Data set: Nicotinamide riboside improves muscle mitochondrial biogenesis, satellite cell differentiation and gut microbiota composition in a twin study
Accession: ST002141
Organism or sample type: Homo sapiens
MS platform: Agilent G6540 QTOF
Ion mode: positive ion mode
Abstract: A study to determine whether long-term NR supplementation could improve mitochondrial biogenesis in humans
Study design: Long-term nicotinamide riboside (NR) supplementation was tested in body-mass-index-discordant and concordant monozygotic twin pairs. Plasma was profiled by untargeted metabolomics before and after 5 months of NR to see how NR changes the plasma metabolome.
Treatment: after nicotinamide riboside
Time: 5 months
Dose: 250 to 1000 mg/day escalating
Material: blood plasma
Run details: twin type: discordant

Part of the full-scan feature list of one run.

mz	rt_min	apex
222.112	5.44	1.0e3
226.190	5.44	4.8e2
266.172	5.45	1.2e3
79.990	5.45	7.0e2
225.132	5.45	7.0e2
569.381	5.45	4.9e2
601.475	5.45	3.6e2
330.098	5.46	6.0e2
513.417	5.46	5.9e2
56.049	5.47	1.1e3
145.098	5.47	9.9e2
256.173	5.47	5.7e2
407.074	5.47	5.4e2
152.070	5.47	4.8e2
170.129	5.47	3.7e2
450.318	5.48	5.7e2
105.073	5.48	5.7e2
82.944	5.48	5.6e2
865.498	5.48	4.9e2
409.369	5.49	5.2e2
173.091	5.50	1.6e3
413.084	5.50	1.4e3
208.131	5.50	5.6e2
199.102	5.50	5.1e2
322.281	5.50	4.8e2
453.398	5.50	4.3e2
628.500	5.50	3.7e2
501.198	5.51	1.8e3
146.081	5.51	5.9e2
497.423	5.51	5.2e2
412.087	5.51	4.7e2
408.308	5.51	4.6e2
180.087	5.52	1.9e3
358.310	5.52	4.7e2
244.078	5.52	4.5e2
362.329	5.52	3.9e2
391.101	5.53	2.0e3
367.140	5.53	9.3e2
394.167	5.53	6.0e2
390.106	5.53	5.7e2
251.186	5.53	5.4e2
139.051	5.53	5.0e2
281.193	5.53	3.7e2
378.321	5.54	6.2e2
57.034	5.54	5.6e2
157.134	5.54	4.2e2
90.935	5.55	4.1e2
216.922	5.55	3.7e2
173.129	5.56	6.2e2
365.343	5.56	3.7e2
193.143	5.57	7.8e2
143.081	5.57	6.6e2
322.285	5.57	5.7e2
231.082	5.58	3.8e2
839.023	5.59	1.9e3
441.998	5.59	1.8e3
316.982	5.59	1.4e3
143.050	5.59	9.4e2
114.055	5.59	6.1e2
272.230	5.59	4.2e2
59.061	5.59	4.1e2
545.029	5.60	2.3e3
817.043	5.60	2.2e3
148.004	5.60	2.0e3
295.001	5.60	1.7e3
567.012	5.60	1.2e3
588.993	5.60	8.2e2
278.125	5.60	7.6e2
861.007	5.60	6.8e2
208.133	5.60	6.7e2
155.081	5.60	5.0e2
333.299	5.60	5.0e2
457.964	5.60	3.7e2
463.978	5.61	1.1e3
212.103	5.61	1.0e3
735.989	5.61	6.8e2
336.309	5.61	5.5e2
187.058	5.61	5.1e2
336.312	5.62	5.6e2
707.493	5.62	4.2e2
382.379	5.63	1.4e3
196.125	5.63	5.6e2
139.051	5.63	5.3e2
223.153	5.63	5.0e2
155.053	5.63	4.4e2
276.195	5.63	4.0e2
383.395	5.64	5.1e2
217.104	5.65	4.3e2
216.921	5.66	6.5e2
685.433	5.66	5.5e2
90.976	5.67	1.9e3
199.129	5.67	1.7e3
413.265	5.67	1.7e3
294.938	5.67	1.5e3
144.063	5.67	1.5e3
362.924	5.67	1.4e3
203.055	5.67	1.2e3
173.078	5.67	1.2e3
140.068	5.67	8.4e2
227.175	5.67	8.2e2
158.964	5.68	1.5e3
157.170	5.68	1.5e3
250.177	5.68	1.0e3
131.083	5.68	4.9e2
277.089	5.69	1.1e3
189.123	5.69	8.6e2
361.019	5.69	7.6e2
155.080	5.69	4.9e2
300.201	5.69	4.5e2
133.981	5.69	4.5e2
425.366	5.69	4.3e2
339.038	5.69	3.9e2
131.162	5.69	3.8e2
526.431	5.70	1.9e3
512.416	5.70	1.2e3
266.223	5.70	5.6e2
281.195	5.70	3.6e2
227.172	5.71	9.5e2
784.527	5.71	9.0e2
146.082	5.71	6.8e2
272.235	5.71	4.7e2
187.105	5.71	4.1e2
428.383	5.71	3.9e2
409.371	5.72	5.9e2
57.033	5.72	4.9e2
312.326	5.72	4.5e2
351.331	5.72	4.1e2
317.057	5.73	1.0e3
203.103	5.73	6.3e2
688.517	5.73	3.7e2
56.049	5.74	1.3e3
138.059	5.74	6.7e2
336.315	5.74	6.1e2
785.534	5.74	5.4e2
311.312	5.74	5.3e2
702.534	5.74	4.0e2
513.421	5.74	4.0e2
285.297	5.74	3.6e2
308.294	5.75	7.9e2
212.147	5.75	7.6e2
435.321	5.75	7.0e2
276.197	5.75	4.8e2
134.966	5.75	3.8e2
391.340	5.76	4.5e2
148.097	5.77	6.4e2
256.175	5.77	5.4e2
312.323	5.77	4.5e2
170.033	5.78	1.1e3
249.156	5.78	1.0e3
114.065	5.78	7.5e2
527.438	5.78	6.8e2
124.040	5.78	3.8e2
136.049	5.79	1.9e3
227.177	5.79	6.1e2
469.393	5.79	5.6e2
145.077	5.79	4.1e2
282.282	5.79	4.0e2
483.408	5.80	8.2e2
259.092	5.80	7.2e2
209.137	5.81	3.6e2
222.115	5.82	7.6e2
333.301	5.82	4.1e2
153.138	5.82	4.0e2
180.087	5.84	1.0e3
428.337	5.84	5.2e2
89.059	5.84	5.2e2
174.124	5.84	5.0e2
187.057	5.84	3.9e2
427.389	5.85	9.0e2
189.087	5.85	7.2e2
134.966	5.85	5.7e2
162.075	5.85	5.4e2
167.013	5.85	5.2e2
322.288	5.85	4.6e2
90.935	5.85	4.2e2
272.236	5.85	4.0e2
182.984	5.85	3.7e2
161.093	5.86	1.4e3
114.056	5.86	7.3e2
428.386	5.86	6.9e2
378.323	5.86	5.4e2
752.501	5.86	5.3e2
572.238	5.86	4.3e2
312.364	5.86	4.1e2
181.169	5.86	3.7e2
395.168	5.86	3.7e2
239.149	5.87	7.6e2
226.158	5.87	7.4e2
644.495	5.87	5.1e2
134.018	5.87	4.3e2
79.990	5.87	4.2e2
282.278	5.88	4.7e2
223.218	5.88	4.6e2
556.442	5.89	1.1e3
565.565	5.89	4.4e2
125.107	5.90	1.8e3
251.185	5.90	6.9e2
243.288	5.90	6.3e2
317.056	5.90	5.8e2
272.231	5.90	5.5e2
